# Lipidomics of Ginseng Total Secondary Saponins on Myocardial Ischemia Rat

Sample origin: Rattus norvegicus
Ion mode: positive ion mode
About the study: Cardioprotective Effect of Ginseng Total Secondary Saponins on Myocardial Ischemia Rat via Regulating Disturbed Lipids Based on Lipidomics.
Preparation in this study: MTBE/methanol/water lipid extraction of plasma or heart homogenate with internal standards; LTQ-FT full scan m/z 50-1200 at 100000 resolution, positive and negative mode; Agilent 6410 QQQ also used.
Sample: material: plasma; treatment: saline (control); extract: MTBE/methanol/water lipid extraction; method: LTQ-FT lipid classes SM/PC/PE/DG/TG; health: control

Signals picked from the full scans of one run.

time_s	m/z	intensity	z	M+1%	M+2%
626	830.552	9.1e3	-	-	-
627	814.577	1.7e5	1	39	11
627	717.467	1.3e4	-	-	-
627	604.338	1.1e4	-	-	-
628	702.497	9.0e4	1	19	-
628	564.439	1.6e4	-	-	-
628	566.419	1.4e4	-	-	-
633	733.453	2.2e4	1	40	-
637	717.458	1.0e5	1	41	10
637	738.387	1.9e4	1	50	-
638	619.481	7.0e3	-	-	-
642	425.215	8.6e3	-	-	-
647	570.400	7.8e3	-	-	-
648	992.747	7.7e3	1	56	-
648	622.444	7.3e3	-	-	-
649	580.434	2.6e4	1	28	-
649	948.720	1.1e4	1	52	-
652	904.693	1.4e4	1	61	-
653	860.667	1.7e4	1	67	-
654	447.344	2.8e4	1	31	-
656	816.641	2.2e4	1	48	-
658	772.614	1.9e4	-	-	-
659	606.449	4.7e4	1	39	-
659	814.577	3.3e4	1	36	-
659	728.588	1.8e4	1	37	-
659	442.389	1.7e4	-	-	-
659	580.434	8.1e3	-	-	-
660	566.382	1.1e5	1	24	-
660	524.371	5.5e4	-	-	-
660	588.364	4.7e4	-	-	-
660	632.464	3.4e4	-	-	-
660	496.340	2.9e4	1	22	-
660	792.595	2.7e4	1	46	-
660	702.497	2.4e4	1	18	-
660	588.410	1.1e4	-	-	-
660	696.538	1.0e4	-	-	-
663	684.562	2.1e4	-	-	-
664	803.543	3.5e5	1	49	14
664	798.588	7.8e4	1	46	-
664	454.293	6.1e4	1	27	-
664	429.240	6.0e4	-	-	-
664	819.517	2.2e4	1	58	-
664	566.455	1.9e4	-	-	-
664	640.536	1.7e4	-	-	-
665	413.266	1.4e5	-	-	-
667	675.676	1.0e5	1	50	-
667	596.510	1.2e4	-	-	-
667	425.215	9.0e3	-	-	-
668	592.470	1.7e4	-	-	-
669	594.449	3.9e4	1	34	-
669	640.442	3.7e4	1	35	-
669	403.233	1.3e4	-	-	-
674	425.215	1.4e4	-	-	-
676	736.513	1.4e4	-	-	-
677	815.491	7.6e3	-	-	-
680	835.521	1.1e4	-	-	-
680	673.528	7.7e3	-	-	-
681	598.431	6.9e4	1	28	-
681	702.497	2.1e4	1	25	-
681	815.581	8.5e3	-	-	-
684	473.318	1.6e4	-	-	-
685	541.355	1.7e4	-	-	-
687	608.465	4.7e4	1	36	-
690	634.480	1.5e4	-	-	-
695	831.574	7.1e3	-	-	-
696	801.552	5.3e4	1	59	-
697	425.215	1.2e4	-	-	-
703	828.554	1.0e5	1	50	-
703	717.554	2.7e4	-	-	-
703	524.371	1.7e4	-	-	-
704	675.543	4.2e5	1	39	-
706	429.373	6.3e4	-	-	-
707	805.557	1.5e5	1	19	-
707	814.577	8.3e4	1	48	-
707	826.536	3.3e4	-	-	-
708	701.558	3.5e6	1	38	8
708	775.575	2.8e5	1	46	-
708	723.541	2.3e5	1	46	-
708	778.538	1.1e5	1	38	-
708	566.382	1.1e5	1	39	-
709	780.553	4.2e5	1	46	9
711	804.554	2.7e5	-	-	-
711	680.515	2.8e4	-	-	-
711	809.622	1.7e4	-	-	-
712	854.569	3.3e5	1	57	16
714	777.590	1.6e4	-	-	-
714	704.522	1.1e4	-	-	-
715	754.538	1.1e5	1	46	-
715	774.563	2.3e4	-	-	-
717	727.575	2.7e4	-	-	-
718	730.538	2.4e5	1	41	-
718	689.558	1.2e5	1	39	-
718	679.511	8.3e4	-	-	-
718	792.596	4.7e4	1	61	-
719	830.569	1.1e6	1	51	14
719	792.554	6.5e4	1	51	-
719	856.585	4.9e4	-	-	-
719	853.554	2.6e4	-	-	-
719	415.284	2.4e4	-	-	-
722	780.553	5.3e5	1	45	10
723	756.554	6.9e5	1	47	12
723	828.552	4.6e4	-	-	-
723	806.568	2.8e6	-	-	-
723	403.284	8.0e4	-	-	-
724	876.560	3.8e5	1	50	-
724	807.519	1.8e4	-	-	-
727	782.569	1.5e6	1	47	11
727	718.538	3.3e5	1	40	-
727	768.554	1.5e5	1	59	-
727	852.559	1.2e5	-	-	-
727	902.576	6.0e4	-	-	-
730	744.553	1.4e5	1	43	-
730	828.551	3.6e4	-	-	-
731	806.569	4.2e6	1	46	12
731	403.284	1.1e5	2	39	-
732	703.574	3.4e6	1	36	7
733	703.507	1.6e4	-	-	-
734	832.585	3.0e5	1	58	-
734	706.538	3.4e4	-	-	-
735	904.591	3.8e5	-	-	-
735	729.590	1.1e5	-	-	-
735	770.570	3.4e4	-	-	-
737	809.588	3.0e5	1	23	-
737	732.554	1.3e5	-	-	-
738	782.568	4.0e6	1	46	11
741	808.585	6.0e5	-	-	-
741	758.598	3.2e4	-	-	-
741	758.621	2.8e4	-	-	-
743	758.568	4.1e6	1	46	11
746	717.590	9.1e4	-	-	-
747	784.584	1.7e6	1	49	12
747	766.559	1.1e6	1	42	10
747	762.528	4.2e5	1	40	-
747	577.519	2.3e5	1	36	-
747	749.532	1.8e5	1	43	-
747	792.589	4.8e4	-	-	-
748	796.585	2.4e5	1	56	-
750	768.590	5.1e5	1	38	8
751	834.600	2.7e6	1	52	16
751	417.300	6.7e4	-	-	-
752	772.585	2.6e5	1	46	-
752	764.534	3.9e4	-	-	-
753	794.606	4.4e5	1	47	15
753	820.622	3.6e4	-	-	-
754	744.590	1.0e5	-	-	-
755	734.569	1.0e6	1	42	-
755	731.606	4.0e5	1	40	-
757	760.585	1.7e6	1	45	11
757	836.617	5.6e5	1	52	-
759	810.600	5.9e6	1	50	13
759	405.300	1.6e5	-	-	-
759	760.556	4.2e4	-	-	-
761	810.532	3.5e4	-	-	-
762	809.652	5.0e4	-	-	-
762	786.546	2.8e4	-	-	-
764	786.600	5.0e6	1	42	10
764	692.522	8.7e4	-	-	-
767	718.495	1.9e4	-	-	-
768	812.616	1.2e6	1	49	11
768	824.616	1.5e5	1	53	-
769	718.537	2.7e6	1	36	9
769	720.589	1.2e5	1	36	-
770	746.605	3.0e5	1	35	-
770	796.621	1.4e5	1	38	-
770	577.519	8.2e4	-	-	-
770	774.600	6.2e4	-	-	-
771	838.632	2.3e5	1	58	-
771	800.616	2.1e5	1	53	-
775	762.600	7.2e5	1	48	11
775	792.595	4.0e4	-	-	-
777	759.637	2.2e5	1	44	-
778	788.615	2.3e6	1	47	11
778	785.653	3.6e5	1	48	12
778	814.631	2.9e5	1	54	13
779	811.668	1.3e6	1	49	13
779	836.614	2.0e4	-	-	-
779	812.601	1.8e4	-	-	-
782	840.648	4.9e4	-	-	-
782	834.652	2.0e4	-	-	-
783	636.556	7.7e4	1	46	-
785	776.616	2.6e4	-	-	-
785	746.568	1.8e4	-	-	-
785	866.664	1.8e4	-	-	-
786	802.632	5.5e4	-	-	-
786	762.527	2.5e4	-	-	-
788	773.653	7.6e4	1	46	-
788	638.572	6.3e4	-	-	-
788	831.694	2.0e4	-	-	-
788	766.559	2.0e4	-	-	-
789	876.684	2.3e4	-	-	-
789	701.493	1.7e4	-	-	-
790	680.480	4.8e5	1	45	9
790	731.490	1.7e5	-	-	-
790	723.511	5.5e4	1	57	-
791	663.453	3.2e5	1	50	-
791	799.668	2.8e5	1	49	16
791	764.574	3.1e4	-	-	-
794	732.494	7.9e4	-	-	-
795	790.632	2.0e5	1	45	10
795	816.647	8.3e4	-	-	-
795	782.569	1.9e4	-	-	-
795	811.604	1.9e4	-	-	-
797	835.666	8.8e4	1	56	-
798	813.683	3.2e6	1	47	11
798	406.842	8.7e4	2	39	-
798	809.650	2.2e4	-	-	-
798	851.641	1.7e4	-	-	-
799	787.669	7.8e5	1	54	12
799	813.736	2.0e4	1	54	-
799	813.608	1.5e4	-	-	-
799	813.508	1.5e4	-	-	-
799	813.799	9.7e3	-	-	-
800	813.788	9.3e3	-	-	-
801	842.663	3.4e4	-	-	-
803	936.705	1.3e5	1	50	-
806	815.704	2.6e4	-	-	-
807	814.575	8.5e3	-	-	-
808	809.622	2.0e4	1	39	-
808	878.700	1.6e4	-	-	-
809	856.679	2.7e4	-	-	-
809	566.382	1.2e4	-	-	-
809	801.683	2.0e6	1	47	12
809	827.700	1.5e5	1	55	18
809	823.666	8.1e4	1	56	-
809	400.842	5.7e4	2	36	-
811	763.532	1.5e4	-	-	-
813	620.561	5.6e4	1	33	-
813	762.528	1.5e4	-	-	-
814	798.682	2.2e4	-	-	-
814	830.708	2.0e4	-	-	-
815	793.599	2.7e4	-	-	-
815	894.696	2.1e4	-	-	-
815	814.577	2.0e4	-	-	-
816	722.527	4.8e4	-	-	-
816	701.493	2.9e4	-	-	-
816	719.541	2.5e4	-	-	-
816	766.559	1.6e4	-	-	-
817	705.500	3.7e4	-	-	-
819	841.715	8.1e4	1	57	-
819	870.694	3.8e4	-	-	-
820	647.459	2.9e4	-	-	-
820	816.776	1.6e4	-	-	-
820	837.652	7.3e3	-	-	-
821	815.406	7.5e3	-	-	-
821	815.698	4.3e6	1	45	11
821	407.850	1.2e5	2	44	-
821	837.682	1.1e5	1	57	-
821	993.771	6.0e4	-	-	-
821	648.629	5.7e4	-	-	-
821	853.656	3.0e4	-	-	-
821	816.808	9.9e3	-	-	-
824	630.618	1.5e4	-	-	-
825	812.697	5.6e4	1	48	-
827	696.537	1.6e4	-	-	-
827	777.417	9.1e3	-	-	-
828	964.740	2.8e4	-	-	-
829	831.723	4.0e4	-	-	-
829	759.572	7.9e3	-	-	-
832	829.716	2.7e5	1	54	-
832	622.577	1.1e5	1	42	-
832	627.532	2.2e4	-	-	-
832	851.698	2.1e4	1	60	-
832	643.506	2.1e4	-	-	-
833	668.655	2.3e4	-	-	-
833	914.724	2.3e4	1	60	-
833	719.541	1.6e4	-	-	-
834	636.629	8.6e4	1	42	-
834	618.618	2.5e4	-	-	-
836	990.755	3.7e4	1	58	-
837	888.708	7.9e3	-	-	-
838	940.739	3.7e5	1	62	20
838	945.694	3.4e4	1	53	-
838	961.669	2.9e4	1	68	-
840	1016.771	2.2e4	-	-	-
840	762.528	1.2e4	-	-	-
842	987.683	2.9e4	-	-	-
843	971.710	3.4e4	1	59	-
844	966.755	4.8e5	1	76	25
845	632.634	9.6e4	1	45	-
845	672.626	3.1e4	-	-	-
845	1017.768	2.9e4	1	53	-
845	843.732	2.8e4	1	54	-
845	988.688	2.0e4	-	-	-
845	706.612	1.2e4	-	-	-
846	650.644	2.4e5	1	42	8
846	916.740	9.1e4	1	64	20
846	812.655	4.5e4	1	69	-
848	997.725	2.5e4	1	67	-
848	890.723	2.2e4	1	60	-
848	1043.782	1.8e4	1	66	-
848	782.569	8.9e3	-	-	-
848	968.713	7.2e3	-	-	-
849	992.771	3.1e5	1	76	30
849	1013.699	1.8e4	1	74	-
852	811.604	6.6e3	-	-	-
853	934.749	1.3e4	-	-	-
853	766.559	1.2e4	-	-	-
855	942.754	8.9e5	1	63	22
855	947.710	4.6e4	1	62	-
855	664.660	3.7e4	1	38	-
855	963.684	3.6e4	1	82	-
855	471.377	1.4e4	-	-	-
855	762.528	1.2e4	-	-	-
856	964.900	4.6e4	1	61	-
860	758.570	8.8e3	-	-	-
860	969.824	6.6e3	-	-	-
861	968.770	8.2e5	1	69	24
861	1019.782	5.4e4	1	62	-
861	973.726	3.7e4	1	71	-
861	989.700	3.6e4	1	74	-
861	681.517	1.2e4	-	-	-
861	866.724	5.2e4	-	-	-
861	840.707	1.8e4	-	-	-
861	484.385	1.8e4	-	-	-
863	892.739	1.8e5	1	58	14
863	533.527	2.3e4	-	-	-
864	918.754	6.1e5	1	70	24
865	923.710	3.7e4	1	52	-
869	994.786	1.4e5	1	69	-
869	945.730	1.8e4	-	-	-
869	816.706	1.4e4	-	-	-
873	946.777	1.9e5	-	-	-
873	949.725	4.6e4	1	67	-
873	843.727	2.4e4	-	-	-
873	809.622	2.2e4	-	-	-
873	472.385	1.9e4	2	55	-
873	949.802	5.6e4	1	61	-
873	965.700	3.0e4	1	68	-
873	566.428	1.8e4	-	-	-
874	688.602	5.0e4	1	42	-
875	947.780	4.7e4	-	-	-
876	944.770	8.5e5	1	65	-
876	996.785	4.2e4	-	-	-
876	810.599	1.0e4	-	-	-
877	868.739	1.6e5	1	60	-
877	842.724	3.9e4	-	-	-
878	714.618	1.8e5	1	51	14
878	996.803	3.5e4	1	79	-
880	907.758	2.6e4	-	-	-
882	886.750	3.5e4	-	-	-
882	948.795	1.9e4	-	-	-
882	696.538	1.8e4	-	-	-
883	970.786	3.4e5	1	65	-
884	895.695	1.3e4	-	-	-
884	894.689	1.1e4	-	-	-
885	899.710	3.6e4	1	80	-
885	915.684	3.3e4	1	62	-
886	894.754	1.4e6	1	61	21
886	946.767	8.6e4	-	-	-
886	447.377	2.6e4	-	-	-
888	894.692	2.1e4	-	-	-
889	793.600	4.3e4	-	-	-
891	972.784	1.3e5	1	34	-
891	771.723	6.3e4	-	-	-
891	925.725	6.1e4	1	74	-
891	941.699	4.8e4	1	64	-
891	815.581	3.9e4	-	-	-
891	920.699	1.9e4	-	-	-
891	920.681	1.5e4	-	-	-
892	460.385	5.2e4	2	56	-
893	920.770	2.4e6	1	63	22
893	973.806	3.4e4	-	-	-
893	921.694	2.1e4	-	-	-
893	946.785	5.5e5	1	68	-
894	997.797	3.9e4	-	-	-
894	818.724	3.0e4	-	-	-
896	870.754	1.1e6	1	63	17
896	896.770	1.0e6	1	63	21
896	844.739	2.3e5	1	63	12
896	948.793	1.2e5	-	-	-
902	814.578	1.0e5	1	42	-
903	690.617	1.1e6	1	52	13
905	948.802	1.6e5	-	-	-
905	950.809	3.4e4	-	-	-
905	690.594	3.1e4	-	-	-
907	858.755	1.0e5	-	-	-
907	902.729	4.7e4	-	-	-
908	896.769	2.4e6	1	61	20
908	947.781	2.5e5	1	60	25
908	679.511	1.5e5	1	38	-
908	792.596	8.7e4	1	53	-
908	972.802	6.6e4	-	-	-
908	702.497	5.5e4	-	-	-
908	884.770	4.0e4	-	-	-
908	918.702	3.4e4	-	-	-
908	448.886	3.0e4	-	-	-
910	896.731	8.1e4	1	55	17
910	896.682	2.1e4	-	-	-
910	896.835	1.9e4	-	-	-
910	896.665	1.3e4	-	-	-
910	896.845	1.3e4	-	-	-
911	901.726	7.1e4	-	-	-
911	896.705	3.1e4	-	-	-
911	897.721	1.6e4	-	-	-
912	923.789	8.1e5	1	30	8
912	973.798	7.8e4	1	77	-
912	917.700	4.6e4	-	-	-
912	448.385	4.3e4	-	-	-
912	461.393	2.6e4	-	-	-
913	922.744	3.8e4	-	-	-
